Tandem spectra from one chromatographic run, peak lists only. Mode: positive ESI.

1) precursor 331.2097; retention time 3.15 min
82.904 9
109.066 10
121.069 8
125.094 9
149.062 15
192.091 10
197.116 13
199.150 11
204.012 10
225.137 7
227.147 8
251.097 9
252.109 8
264.966 16
281.076 12
283.111 12
288.928 9
301.905 9
303.029 9
308.934 8
329.199 17
331.208 100

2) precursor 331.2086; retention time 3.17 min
102.971 8
121.068 8
137.091 7
147.045 8
149.056 16
159.115 13
164.110 6
176.095 7
177.057 8
236.086 6
237.951 10
245.124 7
257.143 7
264.046 9
266.064 11
283.990 6
286.132 8
289.062 8
323.712 6
329.068 7
329.195 22
331.206 100

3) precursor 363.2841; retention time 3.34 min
99.068 15
145.098 14
164.109 19
166.123 18
217.118 23
226.929 24
264.069 17
273.189 17
274.179 23
283.146 22
287.213 18
291.216 34
291.908 20
310.109 17
315.107 22
328.955 17
332.094 17
337.025 22
337.200 20
345.245 66
357.944 15
363.281 100

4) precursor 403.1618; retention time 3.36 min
95.016 11
115.959 11
116.070 8
126.024 8
127.044 9
128.068 9
139.048 11
168.068 8
177.049 9
178.097 11
206.942 9
213.068 9
220.049 13
246.043 16
300.058 9
319.159 9
333.670 11
335.096 10
353.026 11
363.188 15
391.012 11
403.161 100

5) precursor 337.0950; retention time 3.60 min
80.049 20
114.089 31
125.081 99
126.090 24
146.049 31
152.074 23
157.019 22
167.081 22
173.016 24
175.080 31
207.074 45
231.027 29
242.083 24
286.110 24
288.150 32
293.013 29
309.093 26
309.897 31
316.144 22
324.141 100
325.147 46
334.965 24

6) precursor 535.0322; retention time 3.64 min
182.949 11
183.952 28
188.074 26
243.996 11
278.988 14
288.242 12
293.962 14
300.989 15
301.979 20
302.991 89
303.994 11
308.073 13
313.858 11
348.978 37
350.239 11
366.123 11
408.083 13
458.084 12
475.226 12
489.188 11
533.041 16
535.033 100

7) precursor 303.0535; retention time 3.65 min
116.071 7
121.024 8
133.061 9
144.093 8
153.026 8
177.014 7
185.009 10
200.052 7
201.052 12
204.937 8
206.897 7
225.095 13
232.941 7
234.011 10
239.923 7
241.112 8
251.946 12
253.067 9
257.120 10
283.187 9
288.994 7
303.051 100

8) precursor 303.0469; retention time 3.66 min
115.057 10
118.919 9
119.041 10
124.072 9
129.001 12
147.065 7
151.113 6
153.018 7
163.040 8
165.020 7
175.056 6
184.958 9
195.014 8
223.228 7
224.108 12
244.193 7
274.044 7
274.891 11
280.000 8
292.113 7
301.219 7
303.047 100

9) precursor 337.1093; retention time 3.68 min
126.090 16
127.111 7
185.124 8
190.914 8
220.049 7
230.103 8
237.084 7
259.125 9
261.969 8
277.144 7
284.080 8
298.977 7
309.118 7
313.200 8
313.899 12
322.688 8
324.143 18
324.182 8
324.650 8
327.671 14
335.110 9
337.106 100

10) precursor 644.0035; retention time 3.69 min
118.993 6
167.116 7
171.115 6
184.106 6
194.088 10
283.243 7
312.699 7
319.199 7
326.984 8
337.016 6
419.285 8
465.261 9
485.176 7
528.002 9
529.288 7
561.699 7
575.070 8
575.298 6
621.072 7
622.016 9
633.346 6
644.005 100

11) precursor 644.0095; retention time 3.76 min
130.870 6
147.075 6
159.121 8
218.961 6
241.093 9
276.943 7
296.995 6
302.970 6
331.191 8
337.220 10
373.970 8
392.338 7
402.071 8
412.954 6
430.419 7
451.402 7
484.985 6
521.403 10
541.968 6
602.027 12
603.016 10
644.015 100

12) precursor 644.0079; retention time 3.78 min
120.078 7
167.069 9
249.060 9
269.085 6
275.879 7
299.102 6
308.149 7
367.718 7
399.941 9
446.712 7
494.596 8
529.635 8
560.088 9
575.875 7
576.385 6
578.134 7
605.969 6
609.618 8
622.005 8
633.066 6
641.519 16
644.011 100

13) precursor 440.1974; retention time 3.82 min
90.951 9
145.030 26
146.027 12
177.055 100
178.058 27
202.058 17
220.017 9
221.057 15
243.055 9
244.066 10
265.156 21
283.173 11
291.059 19
311.154 9
314.116 9
323.090 10
333.100 8
341.121 12
366.096 9
372.923 10
374.864 10
375.047 10

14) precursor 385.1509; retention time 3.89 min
130.067 7
158.054 6
191.083 30
208.123 6
209.118 6
210.994 6
219.082 9
231.119 6
237.111 6
246.091 6
264.067 18
264.101 100
265.105 20
265.146 6
266.103 8
274.085 8
275.171 7
280.105 6
280.870 7
292.096 8
297.093 6
338.949 6

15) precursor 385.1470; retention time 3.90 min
102.021 8
136.928 5
144.105 6
155.086 5
165.073 6
169.106 5
191.086 24
192.091 5
219.078 6
236.108 11
237.117 7
247.076 8
264.100 100
265.107 17
282.992 6
303.049 11
331.233 8
331.658 5
357.432 6
363.185 5
383.177 6
385.145 12

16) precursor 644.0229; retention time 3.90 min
181.051 72
183.175 57
238.083 72
297.114 61
307.229 67
308.978 57
376.043 57
379.090 70
470.213 78
498.219 57
501.981 74
525.164 72
529.799 65
540.033 70
564.970 85
578.066 63
593.815 83
602.039 100
617.155 72
640.386 61
640.995 100
641.710 59

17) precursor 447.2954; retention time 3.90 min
222.057 7
233.201 5
234.945 8
236.094 6
238.038 7
244.109 6
251.111 7
252.964 9
301.257 7
313.214 6
339.223 8
349.124 6
356.898 8
359.244 7
383.238 6
405.211 6
421.422 8
435.120 9
438.671 7
444.762 11
445.297 6
447.289 100

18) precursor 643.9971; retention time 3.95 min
189.132 36
273.111 43
287.141 36
291.180 37
315.161 37
339.967 44
370.884 42
376.089 54
407.092 37
412.182 42
429.207 57
435.355 44
481.258 40
505.118 50
527.092 37
561.182 37
565.101 49
568.759 42
589.893 44
601.209 40
621.030 42
641.010 100

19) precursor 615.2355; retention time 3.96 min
117.032 12
165.089 8
177.056 100
201.054 13
278.095 8
298.103 18
351.970 8
367.050 8
416.804 11
427.983 9
439.179 25
439.221 9
440.193 11
461.174 12
472.987 9
483.680 8
485.339 8
492.912 10
525.811 10
540.014 10
564.405 10
615.234 40

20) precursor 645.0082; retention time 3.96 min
170.164 65
245.141 85
269.818 63
285.943 80
314.109 63
344.186 61
379.326 61
393.205 76
397.098 61
398.980 61
400.086 70
411.229 61
432.314 96
433.327 91
434.321 65
527.111 61
562.236 70
586.455 96
593.577 87
598.012 65
636.704 100
641.495 63

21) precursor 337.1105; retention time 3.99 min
85.029 6
90.945 9
128.107 10
144.104 11
183.064 7
197.011 9
241.032 10
242.124 8
254.202 9
273.117 7
281.871 11
296.181 7
307.165 10
311.192 7
317.218 11
324.065 9
325.049 13
325.134 9
329.168 8
331.218 7
335.158 7
337.107 100

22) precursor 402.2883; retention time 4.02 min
81.069 9
115.961 9
133.969 9
134.969 9
155.143 10
181.156 10
185.129 9
192.945 11
217.005 11
245.037 14
246.907 9
251.895 10
282.944 11
315.215 12
320.262 12
325.024 12
325.213 11
350.218 9
351.244 16
367.007 9
379.960 10
402.287 100

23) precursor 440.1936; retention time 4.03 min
105.064 5
110.107 5
117.032 13
130.043 7
145.029 14
149.061 11
175.098 6
177.054 100
178.052 7
190.075 5
200.061 5
226.087 6
265.152 7
295.111 6
351.087 11
375.007 5
375.414 6
383.105 5
388.956 6
402.685 6
418.804 6
420.219 8

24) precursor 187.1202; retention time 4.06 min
95.086 7
108.060 14
114.969 11
119.950 5
131.951 13
135.012 10
151.048 9
163.941 18
169.075 8
177.015 14
181.010 6
181.127 8
187.124 100

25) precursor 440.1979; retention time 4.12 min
117.032 4
145.028 25
149.060 5
177.055 100
178.056 10
201.056 4
239.972 4
250.063 6
254.176 4
269.145 4
278.924 4
303.025 4
307.097 5
313.020 4
325.108 11
326.113 4
354.095 4
365.374 4
413.203 8
419.061 6
421.205 4
440.197 4

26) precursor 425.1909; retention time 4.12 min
132.092 10
141.002 10
145.017 10
147.048 11
154.090 9
161.139 14
172.941 8
177.017 9
177.054 100
197.013 10
225.168 8
245.048 9
308.063 20
309.969 10
331.220 14
337.137 8
347.026 14
403.058 9
405.449 9
412.220 15
413.225 11
423.292 8

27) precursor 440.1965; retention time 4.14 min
111.080 9
145.027 19
149.055 8
157.099 10
169.103 8
177.024 8
177.054 100
178.061 24
195.122 7
197.140 7
234.081 8
265.108 8
266.052 10
293.359 7
295.108 7
308.068 20
351.089 10
383.294 18
384.296 8
386.819 7
402.096 7
422.174 8

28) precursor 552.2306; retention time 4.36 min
172.951 13
175.117 12
183.069 11
206.019 13
269.117 11
282.864 12
377.220 11
383.100 12
395.154 13
395.225 29
396.221 19
413.238 47
431.247 32
433.258 13
442.106 10
493.193 32
511.200 54
512.220 41
529.218 100
530.213 24
531.241 21
538.398 10

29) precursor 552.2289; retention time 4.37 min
159.010 7
175.147 12
177.084 7
263.832 7
339.159 10
349.029 9
396.231 7
398.269 7
413.237 74
414.241 16
431.246 32
493.182 23
494.193 16
511.201 57
512.218 13
512.559 7
529.214 100
529.974 7
530.224 47
531.204 9
534.244 7
552.226 9

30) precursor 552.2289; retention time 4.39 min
201.129 6
220.858 6
281.108 6
285.108 6
349.008 6
395.225 24
396.230 6
413.233 48
414.243 15
431.244 30
432.217 6
432.250 9
489.460 8
493.189 23
494.198 14
511.203 39
529.215 100
530.213 29
531.214 8
531.239 6
531.407 9
550.358 6

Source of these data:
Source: Homo sapiens
Instrument: impact
Study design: Fecal metabolomics of healthy rural infants sampled repeatedly over a series of study visits in a legume supplementation study. The design supports comparing metabolite profiles across study days within the same infants.
Preparation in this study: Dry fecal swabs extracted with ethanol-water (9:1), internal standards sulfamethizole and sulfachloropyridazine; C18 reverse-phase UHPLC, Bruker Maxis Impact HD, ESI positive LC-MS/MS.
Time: day 2
Extract: ethanol-water (9:1)
Clinical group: healthy
Material: feces
Method: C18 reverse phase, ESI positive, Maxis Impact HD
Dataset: Malawi Legume Study
Accession: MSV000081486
